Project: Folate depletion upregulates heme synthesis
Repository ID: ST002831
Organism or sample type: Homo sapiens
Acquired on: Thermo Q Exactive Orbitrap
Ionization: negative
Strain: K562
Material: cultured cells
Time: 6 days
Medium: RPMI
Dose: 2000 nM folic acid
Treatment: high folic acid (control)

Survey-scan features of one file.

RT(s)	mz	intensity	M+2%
1187	98.949	9.6e4	-
1187	712.600	9.1e4	-
1187	141.974	8.4e4	-
1187	790.511	8.0e4	-
1189	216.916	3.9e5	-
1189	254.863	3.1e5	-
1189	240.857	2.8e5	-
1189	614.642	1.9e5	27
1189	516.681	1.1e5	-
1189	314.851	9.9e4	-
1189	574.686	7.9e4	-
1192	172.917	3.7e5	-
1192	118.963	1.8e5	-
1192	116.964	1.3e5	-
1198	94.993	3.6e5	-
1200	223.024	1.2e5	-
1207	281.248	3.1e5	-
1207	235.121	1.8e5	-
1216	464.763	8.5e4	-
1218	94.993	4.6e5	-
1219	326.851	1.3e5	-
1219	382.818	1.0e5	-
1224	94.993	4.5e5	-
1227	244.906	1.5e5	-
1227	366.844	8.7e4	-
1229	90.971	5.1e5	-
1229	255.233	2.8e5	-
1231	135.030	3.4e5	-
1235	156.943	2.2e5	-
1240	94.993	4.7e5	-
